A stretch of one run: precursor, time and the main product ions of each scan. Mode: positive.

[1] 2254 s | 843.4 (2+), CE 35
383.1:4 533.4:4 553.3:4 609.4:3 666.5:8 680.3:3 704.9:4 705.6:7 728.7:5 749.5:11 758.5:100 759.1:3 779.4:18 798.3:4 820.5:19 821.8:5 823.7:3 824.6:12 825.6:17 826.5:4 827.6:3 830.6:5 834.2:4 866.4:5 907.5:27 981.6:6 1020.7:13 1133.6:14 1153.6:6 1210.7:4 1232.7:4 1311.7:4 1392.7:4 1410.6:3 1539.8:5

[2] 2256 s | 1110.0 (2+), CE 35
404.4:9 505.4:15 629.2:12 668.4:34 710.8:13 781.5:16 802.6:17 811.5:100 812.2:59 944.5:13 974.4:9 990.4:22 1045.7:14 1061.5:10 1092.1:15 1092.9:18 1174.5:24 1175.6:11 1257.6:24 1258.8:11 1275.7:26 1276.7:12 1438.7:40 1439.7:24 1523.8:16 1524.9:12 1551.7:82 1552.7:50 1714.9:39 1715.9:24 1815.8:19 1816.9:14 1873.0:14 1874.1:9 1986.0:22 1987.0:26

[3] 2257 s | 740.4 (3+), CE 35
404.3:19 505.4:21 522.4:14 578.6:17 629.4:32 638.5:35 668.4:64 669.5:15 697.1:10 710.8:100 711.5:38 720.1:16 728.8:44 767.4:11 776.5:56 781.5:58 782.5:15 811.4:9 858.2:35 899.7:10 908.7:47 928.2:51 944.5:20 945.5:11 993.4:41 994.1:18 1037.4:11 1043.6:8 1045.7:15 1046.5:9 1061.6:8 1174.5:16 1257.7:16 1258.7:9 1275.7:9 1438.7:9

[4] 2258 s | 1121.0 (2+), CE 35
548.2:5 620.3:39 621.3:6 822.8:6 937.6:7 938.5:4 990.8:5 992.7:6 1001.4:12 1004.8:7 1034.9:5 1039.1:4 1039.8:10 1047.8:5 1048.4:59 1049.2:9 1057.0:83 1057.7:100 1068.4:5 1076.5:4 1081.7:4 1090.0:12 1090.7:14 1094.6:4 1098.9:8 1099.8:9 1103.0:19 1103.8:30 1112.3:6 1493.8:8 1494.8:6 1603.9:5 1604.9:4 1621.9:27 1622.9:18 1624.0:4

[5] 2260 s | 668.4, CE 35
216.3:5 234.1:17 247.1:8 264.9:5 304.1:16 322.2:10 328.2:9 347.3:5 373.2:10 389.3:4 390.9:17 404.3:26 407.3:30 409.1:4 435.2:12 458.3:8 459.2:6 476.2:6 477.3:5 486.3:10 487.3:4 494.4:5 504.3:23 505.3:10 522.2:13 589.4:10 606.4:6 615.4:12 623.5:8 624.5:9 632.4:24 633.5:12 645.4:5 649.6:21 650.4:100 659.0:5

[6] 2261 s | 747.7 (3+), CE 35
416.3:45 530.3:41 531.3:40 549.3:28 620.2:56 621.4:27 640.7:31 690.5:28 709.9:25 710.7:29 716.5:41 725.6:28 727.4:36 729.4:45 730.2:100 732.9:49 733.7:52 736.0:48 736.7:31 738.4:93 739.0:42 811.5:56 812.3:35 831.4:40 832.4:48 944.6:56 945.6:50 948.0:37 948.8:39 966.5:29 990.8:37 1004.9:78 1039.3:37 1048.3:68 1057.3:54 1110.4:26

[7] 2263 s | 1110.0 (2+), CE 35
505.4:15 629.5:19 668.4:31 711.1:26 781.6:12 802.6:16 811.6:100 812.2:56 944.6:15 974.4:11 990.0:12 990.7:16 1045.6:16 1061.6:10 1088.3:12 1092.0:15 1092.8:19 1174.6:29 1175.6:11 1257.7:23 1258.7:11 1275.6:32 1276.8:14 1438.7:46 1439.6:25 1523.8:20 1524.8:12 1551.9:76 1552.9:43 1714.8:35 1715.8:27 1815.9:20 1816.9:12 1872.9:14 1986.0:29 1987.0:22

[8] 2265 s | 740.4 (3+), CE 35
479.2:100 480.3:7 586.4:7 663.3:15 663.9:7 668.4:8 696.3:7 707.8:8 708.8:11 710.8:12 717.4:17 718.3:21 719.7:9 721.6:21 722.4:23 723.4:10 727.9:8 728.7:7 730.7:19 758.6:7 807.0:34 863.2:8 863.8:14 944.6:10 945.4:52 956.6:13 957.7:11 994.6:32 995.4:20 1001.7:26 1002.7:16 1032.7:7 1045.5:14 1259.8:20 1260.8:22 1261.7:13

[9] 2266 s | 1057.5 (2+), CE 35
814.1:5 854.8:11 889.4:15 907.4:100 908.5:5 930.2:6 942.9:6 943.8:7 947.6:7 970.9:5 996.8:6 1003.4:7 1004.7:9 1007.7:9 1011.8:5 1013.2:8 1014.0:5 1019.7:8 1020.7:7 1025.2:13 1026.3:16 1035.7:9 1039.4:31 1040.4:13 1041.7:6 1107.2:5 1172.3:7 1185.0:7 1189.7:18 1190.7:14 1207.5:95 1221.6:6 1222.5:6 1233.8:6 1302.7:5 1694.8:16

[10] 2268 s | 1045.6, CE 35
404.1:10 505.5:12 548.5:6 631.2:4 635.9:4 663.4:7 668.4:28 681.4:22 693.4:6 699.5:7 732.5:4 750.6:9 767.3:4 776.5:14 781.5:13 794.5:27 812.4:8 845.5:5 863.4:5 881.4:13 899.5:6 944.1:5 983.7:5 998.1:4 999.1:5 1000.9:8 1001.6:18 1004.0:7 1004.6:5 1009.6:8 1012.6:66 1013.4:100 1015.5:5 1016.4:4 1026.7:12 1027.6:69

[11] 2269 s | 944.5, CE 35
390.3:10 404.2:14 435.2:9 505.5:28 508.2:7 530.1:16 553.4:9 580.1:16 598.4:12 649.3:18 650.4:9 665.2:8 666.3:13 667.5:19 668.4:54 683.5:11 685.4:8 693.5:35 698.5:11 711.3:17 758.8:8 762.4:10 780.5:27 797.6:14 798.4:16 842.7:8 903.4:17 904.2:24 907.6:8 908.6:12 909.6:9 922.5:12 925.6:28 926.6:100 928.8:11 932.6:19

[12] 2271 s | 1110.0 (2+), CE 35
505.4:15 629.5:18 668.4:34 711.0:22 781.4:20 802.7:21 811.5:100 812.2:57 944.5:19 954.8:9 974.6:13 990.4:29 1045.5:17 1061.4:10 1091.9:27 1092.8:34 1174.6:27 1175.6:10 1257.6:23 1258.6:13 1275.7:30 1276.7:16 1438.7:50 1439.7:31 1523.8:19 1524.8:11 1551.9:90 1552.9:52 1714.9:37 1715.9:23 1815.9:24 1816.9:13 1872.9:12 1874.0:10 1986.0:19 1986.9:25

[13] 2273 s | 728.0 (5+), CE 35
611.2:6 625.5:6 635.0:7 649.1:11 654.3:12 655.0:7 663.4:100 664.2:43 666.3:5 668.5:5 674.1:5 675.2:30 677.0:6 682.4:5 683.3:5 683.9:16 684.5:12 688.3:12 693.5:12 696.8:28 697.4:21 698.6:7 705.2:8 706.1:53 709.2:17 710.3:51 711.4:12 712.8:6 717.4:8 718.5:26 719.5:14 761.9:8 775.2:5 925.7:5 983.1:8 1052.0:5

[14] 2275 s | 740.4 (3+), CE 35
479.2:100 480.0:22 629.5:24 638.4:29 663.6:16 668.5:50 696.4:18 704.0:13 708.2:14 709.1:14 710.3:35 711.1:53 717.2:17 718.1:24 720.2:16 721.9:15 722.8:52 723.6:20 728.8:17 729.6:14 776.2:24 781.5:29 807.3:31 908.6:15 927.8:17 944.8:34 945.7:48 957.6:27 993.6:23 995.0:25 995.9:23 1002.2:23 1003.0:21 1035.9:22 1260.8:37 1262.0:13

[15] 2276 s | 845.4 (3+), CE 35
423.3:16 524.3:23 625.4:32 710.0:26 754.3:8 759.7:12 772.4:64 773.5:11 786.1:9 795.0:15 803.8:10 818.9:10 823.7:11 827.5:23 832.5:9 833.6:100 871.5:17 872.7:8 882.2:28 928.5:60 929.5:13 946.3:8 955.7:28 997.2:12 1005.9:14 1006.7:10 1029.6:15 1047.8:15 1056.5:19 1057.3:12 1080.5:8 1116.5:17 1130.4:14 1194.5:10 1195.2:10 1245.6:11

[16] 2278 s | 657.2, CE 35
204.1:26 274.1:24 291.9:19 366.0:100 442.6:3 511.4:4 534.7:3 541.1:4 574.2:4 593.6:4 594.5:3 612.7:4 619.1:3 621.3:4 636.5:5 638.3:17 639.2:15 640.3:6 641.6:3 644.5:4 645.7:8 646.6:3 647.7:9

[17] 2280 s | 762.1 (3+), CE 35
588.2:7 596.9:21 597.6:7 605.4:7 606.1:24 639.8:10 644.5:7 653.3:17 654.1:12 662.5:20 710.8:7 720.1:10 741.2:8 744.6:17 750.0:28 750.6:43 823.6:6 825.7:7 834.6:7 846.5:11 947.6:12 956.8:13 961.5:58 962.6:16 995.7:8 1003.9:14 1004.8:13 1008.6:8 1013.2:31 1020.8:10 1052.4:9 1060.6:22 1061.2:25 1069.0:13 1069.8:100 1074.6:14

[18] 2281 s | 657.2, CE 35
204.0:33 258.3:3 274.1:27 292.0:17 366.2:100 398.0:4 425.1:3 435.8:4 485.3:3 511.6:5 526.6:6 542.8:5 557.5:5 558.5:3 563.3:4 564.3:4 584.3:4 610.7:4 611.4:6 612.9:6 617.1:3 627.5:4 628.7:6 629.7:5 636.3:7 637.4:6 638.4:21 639.3:29 640.2:5 642.1:4 647.5:19 648.5:3

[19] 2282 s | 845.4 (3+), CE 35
423.3:15 524.3:18 625.4:33 709.8:16 710.6:9 759.9:21 772.4:57 773.4:16 795.0:10 803.8:16 804.7:9 813.3:10 814.4:10 818.4:11 819.3:11 823.2:9 824.2:12 827.5:28 832.6:15 833.6:100 834.6:9 871.5:15 872.6:9 882.1:19 928.5:58 929.5:12 955.8:31 1006.0:13 1006.6:10 1029.5:15 1047.9:18 1056.8:29 1080.6:8 1116.6:18 1130.6:11 1194.6:16

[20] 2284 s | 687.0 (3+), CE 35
380.1:13 522.9:22 531.5:16 550.9:14 569.8:18 577.2:15 578.8:20 584.0:21 592.9:40 600.8:15 610.5:41 625.3:18 626.7:18 642.5:78 643.4:13 650.5:19 651.3:19 655.7:17 659.5:15 664.5:13 666.4:20 667.5:25 668.5:70 669.3:100 670.5:52 674.2:57 675.4:92 677.5:55 678.7:16 709.3:13 725.7:26 757.3:25 776.4:98 872.1:30 875.6:60 881.0:15

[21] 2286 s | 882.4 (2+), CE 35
376.2:28 539.4:16 596.3:54 675.5:10 725.4:14 726.1:54 743.5:50 760.7:15 769.5:33 776.4:13 777.4:18 778.4:12 794.7:11 859.7:12 863.7:32 864.5:29 865.3:24 872.5:16 952.6:19 986.6:29 1066.0:100 1066.8:68 1101.6:50 1121.4:42 1122.3:27 1129.9:24 1130.8:18 1168.5:12 1176.9:13 1186.2:12 1264.0:10 1264.6:48 1371.6:11 1388.6:18 1450.7:31 1537.9:19

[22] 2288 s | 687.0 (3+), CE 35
361.3:15 425.2:21 475.2:36 476.3:16 558.5:16 592.9:34 602.4:22 604.5:14 610.5:34 633.5:30 636.7:19 642.6:59 643.5:25 651.1:28 652.5:21 656.5:17 664.2:20 668.6:100 669.5:73 670.5:62 674.3:46 675.6:84 677.1:25 677.7:79 678.6:16 716.5:22 725.5:15 776.4:97 777.3:26 821.5:28 872.2:21 875.3:22 880.9:18 907.0:20 990.1:15 998.5:21

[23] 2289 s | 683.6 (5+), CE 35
356.9:12 538.8:14 548.0:35 569.2:14 570.0:13 576.5:14 578.5:26 597.3:14 603.1:11 627.2:16 632.2:17 633.9:18 634.5:12 636.8:11 637.6:15 639.8:16 646.0:60 650.4:13 653.2:11 665.5:52 666.3:32 668.1:27 669.0:18 669.7:48 674.3:68 675.2:34 712.5:23 713.5:21 778.6:17 779.3:18 843.0:24 843.8:16 900.5:57 901.2:100 917.6:13 951.3:14

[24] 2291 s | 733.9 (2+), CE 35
480.2:5 487.4:4 517.8:4 522.6:4 536.8:6 545.2:4 554.6:5 575.4:17 579.4:16 593.2:4 601.0:3 602.3:5 609.9:12 611.0:4 611.8:6 618.9:18 620.4:9 645.5:13 650.7:12 654.4:24 659.4:52 668.5:100 707.5:6 711.0:4 716.1:6 757.5:7 822.5:6 858.4:4 888.6:3 921.5:12 973.5:8 987.6:5 1034.6:15 1072.6:4 1102.7:5 1149.7:8

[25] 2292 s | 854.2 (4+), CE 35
481.4:18 609.4:15 655.1:17 666.6:24 676.2:9 685.9:18 740.0:13 765.6:25 784.8:9 797.7:43 809.4:9 812.7:14 818.6:100 835.3:15 836.5:31 838.9:14 839.6:9 884.0:14 902.0:22 911.0:15 917.0:58 930.0:8 936.0:53 955.5:9 961.6:33 962.9:11 992.8:27 1004.4:10 1013.8:27 1026.5:31 1097.7:10 1101.7:8 1159.2:10 1218.3:21 1227.2:28 1370.7:11

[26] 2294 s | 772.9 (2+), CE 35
466.7:6 467.5:6 485.2:6 508.0:6 570.4:6 580.4:16 581.4:10 598.3:15 672.9:5 700.1:6 707.2:10 708.4:37 709.4:10 710.4:7 727.3:17 728.3:9 736.6:5 737.5:7 741.5:7 745.5:24 750.2:9 751.3:16 752.5:6 754.3:42 755.4:36 756.4:10 760.4:8 761.0:12 763.2:9 764.2:10 800.5:100 947.0:11 947.7:54 1060.7:49 1077.7:8 1257.6:5

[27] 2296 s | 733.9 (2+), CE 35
480.2:4 487.3:5 517.9:4 522.9:5 536.7:7 545.2:4 554.6:5 567.4:4 575.4:18 579.4:17 593.3:4 602.3:5 602.9:4 609.9:14 611.3:6 611.9:5 618.9:18 620.4:12 645.6:12 650.7:13 654.5:30 659.5:54 668.4:100 707.5:7 710.9:4 716.2:6 757.5:6 822.5:6 858.6:4 921.5:15 973.7:7 987.6:5 1034.6:17 1072.7:5 1102.7:5 1149.7:10

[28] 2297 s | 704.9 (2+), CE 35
234.2:5 346.2:8 404.2:19 447.2:17 465.2:15 505.4:23 560.2:8 570.9:13 579.9:9 592.2:14 610.2:23 627.7:5 628.4:11 650.3:6 668.4:83 674.1:5 682.9:6 686.3:7 687.0:38 689.6:8 695.8:36 723.4:20 741.4:15 781.5:100 847.6:5 886.4:8 904.5:5 944.5:92 969.3:7 987.5:10 1045.0:10 1045.7:60 1157.4:11 1158.7:35 1175.4:13 1245.6:7

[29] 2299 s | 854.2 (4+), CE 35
481.3:12 548.1:8 609.4:19 655.0:9 666.4:28 686.1:24 732.2:9 740.6:10 765.6:24 797.5:39 798.2:23 812.6:14 818.7:100 835.8:9 836.6:14 838.9:19 841.0:12 878.0:9 884.1:16 902.1:23 911.2:13 917.1:57 936.1:48 955.1:12 961.6:29 963.0:17 992.8:16 1004.9:12 1013.6:12 1014.2:13 1026.2:10 1026.8:18 1097.8:14 1102.5:8 1218.4:15 1227.4:22

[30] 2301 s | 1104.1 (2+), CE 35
911.0:12 933.9:19 955.5:8 966.6:8 967.8:9 982.9:13 987.9:8 989.1:19 990.2:12 998.9:16 1030.1:20 1031.2:13 1031.9:8 1033.7:11 1038.0:12 1038.9:25 1039.8:29 1046.1:19 1047.5:41 1048.3:37 1054.4:11 1055.3:24 1062.6:9 1068.8:9 1072.4:10 1073.9:8 1078.1:10 1081.5:23 1082.2:18 1085.7:32 1086.8:100 1087.8:25 1090.0:21 1090.7:27 1276.5:10 1405.5:8

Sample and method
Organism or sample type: Homo sapiens
MS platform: Thermo LTQ XL
This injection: fraction: gel slice F; method: gel loaded with 2ug_Protein; material: sweat; treatment: exercise on treadmill; chromatography: Reversed phase; Easy-Spray PepMap 50µm x 150µm, 100Å, 2µm
Title: The in-gel proteomic characterization of exercise-induced sweat - (part III)
Accession: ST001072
